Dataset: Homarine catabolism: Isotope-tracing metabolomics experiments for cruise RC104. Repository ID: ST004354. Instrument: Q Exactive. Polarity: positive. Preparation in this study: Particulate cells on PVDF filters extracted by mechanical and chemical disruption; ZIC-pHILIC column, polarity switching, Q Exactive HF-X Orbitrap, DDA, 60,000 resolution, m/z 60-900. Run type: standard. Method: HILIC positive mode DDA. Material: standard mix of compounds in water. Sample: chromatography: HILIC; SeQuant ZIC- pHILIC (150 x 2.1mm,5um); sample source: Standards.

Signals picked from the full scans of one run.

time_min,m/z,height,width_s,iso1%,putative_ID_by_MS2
2.45,165.0677,4.6e4,39,-,
2.48,281.1493,4.4e4,13,19,C14H21N2O4+
2.50,151.0614,9.9e4,23,-,
2.62,168.9905,1.1e5,32,-,
2.62,384.2193,9.8e4,15,13,
2.62,314.9916,3.9e4,25,-,
2.64,84.0579,3.5e4,39,-,
2.84,123.0554,3.1e6,31,-,C6H6N2O [M+H]+
2.91,124.0587,2.0e5,29,3,
3.10,127.0503,3.4e4,25,-,
3.18,171.0140,4.6e4,34,-,
3.24,69.0454,5.7e4,51,-,
3.36,150.0893,1.8e5,9,-,
3.36,84.0579,4.8e4,23,-,
3.38,234.0769,1.8e5,115,-,
3.40,149.6031,1.1e5,14,-,
3.40,150.5537,1.1e5,14,-,
3.40,150.0424,5.1e4,8,-,
3.40,148.0619,3.7e4,22,-,
3.42,150.0655,3.1e5,28,-,
3.42,152.0774,1.2e5,25,-,
3.44,150.1115,7.8e4,15,-,
3.46,108.0433,1.0e5,21,-,
3.46,60.0645,4.6e4,33,-,
3.48,150.0772,8.5e7,29,7,
3.48,64.0165,1.8e5,38,-,
3.48,363.1594,5.5e4,21,23,
3.48,94.5459,3.5e4,25,-,
3.51,151.0744,1.6e6,29,-,
3.51,123.0666,1.5e5,26,8,
3.51,135.0539,9.6e4,26,-,
3.51,62.0608,9.4e4,47,-,
3.51,94.0404,7.0e4,25,-,
3.51,133.0509,4.3e4,30,-,
3.53,150.1741,7.9e4,18,-,
3.53,107.9671,5.5e4,55,-,
3.55,150.1104,7.0e4,5,-,
3.57,150.1275,2.5e5,25,-,
3.57,128.9536,1.1e5,50,-,
3.57,149.9811,6.7e4,9,-,
3.57,124.0413,3.9e4,34,-,
3.59,144.9274,3.7e4,44,-,
3.59,61.0404,3.4e4,17,-,
3.62,150.0434,6.3e4,11,-,
3.62,150.1122,5.9e4,5,-,
3.62,62.9825,4.7e4,27,-,
3.62,84.0579,4.7e4,12,-,
3.70,62.9825,4.0e4,17,-,
3.80,176.0293,4.4e4,24,-,
3.82,252.1089,4.2e4,36,-,
3.84,163.1328,1.7e5,77,-,
3.84,150.0890,9.0e4,13,-,
3.86,127.0728,4.9e4,146,-,
3.98,154.0531,1.7e5,25,4,
4.03,190.1073,2.4e5,52,8,C8H16NO4+
4.05,286.9604,5.7e4,23,-,
4.10,154.9749,1.4e5,26,-,
4.10,163.1328,1.3e5,16,-,
4.10,310.0363,3.5e4,22,-,
4.10,333.1122,3.4e4,16,-,
4.13,356.1881,4.5e5,15,11,
4.13,201.1267,9.2e4,18,7,
4.18,281.1494,3.5e4,33,17,C14H21N2O4+
4.40,76.0399,4.8e4,32,-,
4.45,132.0656,2.2e5,31,5,
4.50,176.0917,6.7e4,32,-,
4.54,84.0579,3.5e4,13,-,
4.56,163.1328,1.3e5,16,-,
4.69,168.0325,9.5e4,27,-,
4.71,190.0144,1.3e5,40,6,
4.73,126.0220,1.4e5,27,-,
4.76,84.0579,4.4e4,17,-,
4.78,213.0902,5.4e4,31,-,
4.78,480.1868,5.1e4,23,-,
4.78,144.0655,4.1e4,31,-,
4.88,268.1037,1.1e7,38,11,
4.88,211.9963,1.2e5,47,7,
4.88,479.1917,9.5e4,27,16,
4.90,108.0811,6.0e4,238,-,
4.90,84.0579,4.0e4,57,-,
4.95,269.1011,1.7e5,40,11,
5.01,136.0617,1.7e6,44,5,C5H6N5+
5.16,163.1328,1.3e5,7,-,
5.25,163.1328,1.3e5,9,-,
5.45,107.9671,4.5e4,72,-,
5.47,128.9536,9.7e4,64,-,
5.52,163.1328,1.2e5,13,-,
5.71,139.0519,5.0e4,11,-,
5.87,127.0633,1.0e5,8,-,
5.92,150.1277,3.0e5,315,-,C10H16N+
5.94,384.0714,5.6e4,36,-,
5.94,62.9825,3.6e4,80,-,
6.01,124.0871,8.9e4,366,-,
6.03,138.0252,5.6e4,15,-,
6.03,138.0855,4.0e4,25,-,
6.07,138.4747,7.1e4,8,-,
6.09,94.0656,4.8e5,28,7,
6.09,96.0448,7.0e4,27,-,
6.09,138.0244,5.7e4,11,-,
6.09,138.0844,5.5e4,20,-,
6.12,138.0548,5.4e7,28,8,
6.12,137.6367,8.5e4,16,-,
6.12,126.0397,3.5e4,27,-,
6.14,139.0520,2.0e5,24,10,
6.14,109.0399,1.0e5,13,-,
6.14,164.0219,6.5e4,36,-,
6.14,93.0577,4.7e4,21,-,
6.14,84.0579,4.5e4,9,-,
6.16,196.1081,3.1e5,24,-,
6.16,119.0606,1.2e5,21,-,
6.16,137.9691,4.3e4,12,-,
6.18,84.0643,3.0e5,170,-,
6.18,108.0559,1.2e5,28,-,
6.18,263.1138,9.5e4,17,14,
6.18,160.0368,5.2e4,25,-,
6.18,170.0300,4.9e4,34,-,
6.18,126.0404,3.7e4,13,-,
6.21,127.0633,4.0e5,31,7,
6.21,252.1225,1.4e5,24,-,
6.21,109.0400,1.3e5,18,-,
6.21,125.7012,5.7e4,19,-,
6.21,126.4328,5.0e4,20,-,
6.21,105.0701,3.4e4,5,-,
6.23,126.0662,3.8e7,31,5,
6.23,251.1250,6.1e6,24,11,
6.23,148.0481,6.3e5,36,6,
6.23,289.0405,4.3e4,43,-,
6.23,250.0509,3.6e4,20,-,
6.25,84.0579,4.8e4,5,-,
6.25,189.0747,4.3e4,25,-,
6.25,138.1404,3.9e4,19,-,
6.27,273.1069,8.2e4,20,-,
6.29,126.0801,3.9e4,10,-,
6.32,128.0704,8.6e4,31,-,
6.34,84.0579,5.1e4,7,-,
6.36,139.0520,8.1e4,10,-,
6.50,91.0296,4.5e4,210,-,
6.50,84.0579,3.6e4,11,-,
6.61,284.0865,3.8e4,21,-,
6.63,94.5459,3.6e4,19,-,
6.66,262.1045,7.4e4,24,-,
6.68,84.0579,3.6e4,12,-,
6.72,138.0492,8.6e5,12,-,
6.79,105.3491,3.4e4,24,-,
6.81,105.0771,1.0e5,20,8,
6.81,122.1052,6.2e4,20,-,
6.83,118.0653,1.6e6,36,8,
6.83,159.0277,8.5e5,26,5,
6.83,295.0661,2.1e5,21,12,
6.83,200.0542,4.4e4,25,-,
6.85,105.0702,2.2e7,31,9,C8H9+
6.85,103.0546,6.1e5,29,8,
6.85,138.0428,3.2e5,22,7,
6.85,137.0560,8.1e4,27,-,
6.85,97.9917,5.0e4,32,-,
6.87,122.0966,1.5e7,32,9,
6.87,258.1349,1.0e6,23,16,
6.87,175.0017,1.4e5,26,-,
6.87,240.1090,9.3e4,26,-,
6.87,110.0352,7.1e4,26,-,
6.87,198.0986,6.6e4,32,-,
6.89,137.0457,2.1e7,30,6,
6.89,146.0964,6.1e5,28,10,
6.89,119.0354,6.2e4,30,-,
6.89,466.0984,4.5e4,16,-,
6.89,178.0723,4.4e4,19,-,
6.89,273.0841,3.6e4,14,-,
6.91,148.1120,1.9e5,31,-,
6.91,105.0633,8.7e4,32,11,
6.91,91.0421,5.8e4,31,-,
6.91,452.1386,4.0e4,22,-,
6.91,210.1349,3.5e4,23,-,
6.93,182.1037,2.0e6,32,8,
6.93,144.0807,1.8e5,28,14,
6.93,107.0769,7.6e4,27,-,
6.93,163.1230,3.7e4,20,-,
6.95,118.0501,1.1e5,22,-,
6.95,94.5458,4.5e4,11,-,
6.95,183.1008,3.5e4,23,-,
6.97,330.0596,2.0e6,24,11,
6.97,76.0400,5.3e4,22,-,
6.97,154.0723,5.2e4,27,-,
6.97,84.0580,4.8e4,13,-,
6.97,104.0580,3.8e4,11,-,
7.00,69.0454,4.0e4,95,-,
7.02,138.0548,3.2e6,5,7,
7.02,150.0774,2.6e6,5,-,
7.02,268.1039,5.3e5,5,-,
7.02,136.0619,1.2e5,6,-,
7.02,107.9671,4.3e4,6,-,
7.02,195.0989,3.5e4,20,-,
7.04,225.2073,7.3e4,75,14,C12H25N4+
7.04,123.0936,5.0e4,29,-,
7.08,415.2073,1.2e5,23,20,
7.11,268.1403,5.0e4,18,-,
7.12,231.0284,4.4e4,20,-,
7.15,170.9698,1.0e5,26,-,
7.17,132.1020,3.5e6,20,6,
7.17,86.0970,6.2e5,20,5,
7.17,268.1040,1.3e5,4,-,
7.19,150.0774,6.4e5,4,7,
7.19,141.0508,8.2e4,51,-,
7.21,332.0740,4.1e4,49,-,
7.21,76.0719,4.1e4,13,-,
7.23,194.0846,2.2e5,232,-,
7.26,124.0412,8.6e4,7,-,
7.26,94.5462,4.3e4,26,-,
7.28,76.0720,5.9e4,7,-,
7.35,77.0797,5.4e5,18,6,
7.35,113.0478,1.7e5,7,-,
7.37,76.0763,1.5e7,20,0,
7.37,151.1441,2.9e5,14,8,C6H19N2O2+
7.43,141.0508,1.1e5,8,-,
7.43,112.0427,5.8e4,8,-,
7.43,94.5462,5.0e4,19,-,
7.46,244.1114,1.2e5,22,14,
7.46,94.0405,1.0e5,20,-,
7.46,157.1084,6.8e4,27,-,
7.46,111.7449,4.5e4,9,-,
7.46,156.0144,4.2e4,20,-,
7.46,150.0064,4.1e4,23,-,
7.48,112.0508,3.0e7,20,4,
7.48,223.0937,3.5e6,17,8,
7.48,118.0653,4.4e5,5,-,
7.48,134.0325,3.7e5,23,6,
7.48,113.0478,3.2e5,14,5,
7.48,224.0908,8.1e4,13,-,
7.48,112.3578,3.9e4,16,-,
7.50,405.1614,1.1e5,23,20,
7.50,245.0757,6.5e4,16,-,
7.50,427.1434,3.9e4,28,-,
7.52,112.0432,1.2e5,22,-,
7.52,338.0820,5.2e4,31,-,
7.52,217.0906,4.9e4,6,-,
7.52,112.0724,3.4e4,10,-,
7.54,95.0244,1.1e5,30,-,
7.56,276.1077,1.3e6,44,11,C11H18NO7+
7.56,316.1002,3.2e5,48,13,N-Acetylmuramic Acid; C11H19NO8 [M+Na]+
7.56,84.0580,4.6e4,21,-,
7.56,170.1036,4.4e4,32,-,
7.58,294.1181,2.0e6,44,12,N-Acetylmuramic Acid; C11H19NO8 [M+H]+
7.58,339.1761,6.3e5,43,14,C13H27N2O8+
7.58,96.0449,7.2e4,47,-,
7.58,352.1712,6.4e4,27,-,
7.61,119.0834,7.9e4,9,-,
7.61,144.0655,7.1e4,46,-,
7.63,186.0761,1.1e5,44,-,C8H12NO4+
7.65,152.0473,1.3e5,13,11,
7.69,108.0811,4.6e4,15,-,
7.71,118.1095,4.7e4,9,-,
7.73,119.0834,1.6e5,8,-,
7.78,128.9535,6.8e4,50,-,
7.80,118.0625,8.3e4,8,-,
7.80,118.0186,5.6e4,19,-,
7.82,118.1096,6.7e4,11,-,
7.84,118.4187,7.9e4,8,-,
7.84,379.1471,5.3e4,18,-,
7.84,62.9825,3.6e4,56,-,
7.84,181.0307,3.5e4,18,-,
7.86,118.0864,8.4e7,18,6,
7.86,119.0834,3.1e5,11,7,
7.86,176.1394,2.2e5,17,7,C7H18N3O2+
7.86,94.5460,9.0e4,30,-,
7.86,60.0645,5.7e4,53,-,
7.86,118.4176,4.1e4,11,-,
7.86,117.7564,3.9e4,11,-,
7.88,153.0536,1.1e5,11,-,
7.88,140.0682,4.3e4,19,-,
7.88,61.0404,4.0e4,15,-,
7.88,189.0870,3.5e4,17,-,
7.90,108.0811,5.0e4,218,-,
7.90,60.0451,4.3e4,35,-,
7.92,64.0165,1.3e5,44,-,
7.92,118.1105,8.7e4,8,-,
7.92,118.0631,8.4e4,5,-,
7.92,204.1231,5.7e4,23,-,C9H18NO4+
7.95,153.0407,1.1e5,24,-,
7.95,105.0427,7.7e4,136,-,
7.95,84.0580,4.5e4,23,-,
7.97,152.0566,1.0e7,25,5,C5H6N5O+
7.97,268.1039,4.6e6,24,11,
7.97,306.0597,2.1e5,25,-,
7.97,153.0537,1.8e5,16,9,
7.97,117.7553,9.3e4,15,-,
7.97,110.0352,8.5e4,24,-,
7.99,326.1570,9.8e4,24,-,
7.99,412.1312,5.1e4,15,22,
7.99,174.0386,4.3e4,22,-,
7.99,535.2007,3.7e4,14,36,
8.01,290.0858,8.0e5,24,10,
8.01,372.1264,4.2e4,26,-,
8.04,186.0611,1.9e5,21,12,
8.04,313.1617,1.7e5,24,13,
8.04,227.0876,8.9e4,17,-,
8.04,269.1012,7.3e4,26,-,
8.04,557.1828,5.7e4,17,20,
8.04,267.0923,4.8e4,15,-,
8.06,135.0302,2.3e5,21,-,
8.06,185.0271,9.7e4,22,-,
8.06,154.0443,6.5e4,218,-,
8.06,298.1666,4.1e4,12,-,
8.06,356.2038,3.9e4,26,-,
8.08,231.0975,7.2e4,37,-,
8.08,105.0743,5.1e4,201,-,
8.08,84.0579,4.4e4,12,-,
8.17,124.0412,2.1e5,37,-,
8.17,284.0647,3.5e4,16,-,
8.19,184.0015,4.0e4,17,-,
8.24,140.0375,3.2e6,15,3,C3H10NO3S+
8.24,162.0195,2.0e5,15,-,
8.24,185.0954,1.0e5,15,-,
8.24,157.0641,6.9e4,15,-,
8.24,84.0579,3.6e4,10,-,
8.26,244.0600,8.3e4,15,10,
8.36,152.0473,1.3e5,142,-,
8.36,82.0143,3.7e4,39,-,
8.40,105.0702,1.4e5,7,-,
8.43,261.0389,9.4e4,15,12,
8.45,82.0143,4.2e4,5,-,
8.49,105.0702,1.2e5,24,-,
8.54,370.0557,1.3e5,18,10,
8.57,84.0579,3.6e4,15,-,
8.59,487.1781,5.5e5,15,18,
8.61,112.0508,4.7e6,20,4,
8.61,244.0926,2.9e6,20,9,
8.61,204.0866,9.5e5,31,-,C8H14NO5+
8.61,222.0971,6.1e5,29,9,
8.61,138.0549,5.6e5,31,6,
8.61,186.0760,3.3e5,38,8,C8H12NO4+
8.61,267.1549,3.2e5,36,13,
8.61,266.0745,2.3e5,18,9,
8.61,144.0655,1.1e5,36,8,
8.61,302.1456,6.6e4,19,17,
8.61,348.1150,5.1e4,18,11,
8.61,113.0478,4.9e4,19,-,
8.61,126.0550,4.1e4,28,-,
8.64,168.0654,4.3e4,39,-,C8H10NO3+
8.64,282.0484,3.5e4,17,-,
8.66,84.0579,4.0e4,11,-,
8.72,395.1419,7.4e4,13,-,
8.74,213.0984,1.4e5,276,-,
8.74,96.0448,9.5e4,49,-,
8.74,205.0900,7.9e4,29,-,
8.77,317.1106,8.5e4,20,-,
8.77,119.0605,3.7e4,41,-,
8.79,82.0143,6.1e4,20,-,
8.79,190.0125,4.5e4,19,-,
8.79,165.0640,4.0e4,8,-,
8.79,198.1179,3.7e4,18,-,
8.81,295.1286,2.7e6,17,15,
8.81,174.0386,2.3e5,17,7,
8.81,120.0809,1.7e5,17,8,
8.81,153.0536,1.4e5,18,-,
8.81,358.1245,8.6e4,16,17,
8.81,135.0301,6.6e4,19,-,
8.81,110.0352,3.8e4,18,-,
8.84,152.0566,8.1e6,19,6,C5H6N5O+
8.84,111.0920,1.1e5,91,-,
8.84,166.0861,5.2e4,16,16,
8.86,197.1145,5.3e5,20,-,
8.86,153.0406,5.4e4,20,-,
8.86,256.0789,3.9e4,19,-,
8.90,124.0395,1.3e5,40,-,
8.90,182.0332,6.9e4,11,18,
8.92,105.0702,6.1e4,23,-,
8.94,165.0639,3.5e4,7,-,
9.01,82.0143,6.7e4,13,-,
9.01,127.0728,6.0e4,167,-,
9.01,73.5324,4.0e4,55,-,
9.04,212.1393,5.9e4,17,14,
9.06,84.0579,3.8e4,19,-,
9.13,165.0639,4.1e4,10,-,
9.18,241.0102,3.7e4,19,-,
9.20,156.0324,2.9e6,18,4,
9.20,138.0219,3.4e5,18,4,
9.20,173.0590,1.6e5,15,-,
9.20,178.0144,1.3e5,19,-,
9.22,198.1237,1.8e5,17,10,
9.22,154.1338,3.4e4,17,-,
9.24,260.0549,1.3e5,19,-,
9.24,219.0283,5.4e4,18,-,
9.29,82.0143,7.4e4,17,-,
9.31,105.0702,5.4e4,48,-,
9.31,165.0639,4.5e4,11,-,
9.36,102.1281,8.2e4,42,-,
9.48,306.0807,9.7e4,21,14,C10H13N5NaO5+
9.50,284.0987,1.9e6,19,10,
9.50,152.0566,1.5e6,19,5,C5H6N5O+
9.50,786.1642,3.1e5,19,33,
9.50,329.1566,7.1e4,18,14,
9.50,388.1212,6.8e4,16,-,
9.53,136.0618,7.5e4,28,-,
9.53,135.0301,4.4e4,19,-,
9.55,82.0143,1.0e5,19,-,
9.57,124.0412,5.9e5,63,-,
9.59,115.0593,3.4e4,28,-,
9.66,166.0461,6.2e5,74,-,
9.66,457.1117,6.2e5,24,20,flavin mononucleotide; C17H21N4O9P [M+H]+
9.66,165.0640,6.2e4,30,-,
9.68,479.0813,3.9e4,19,25,
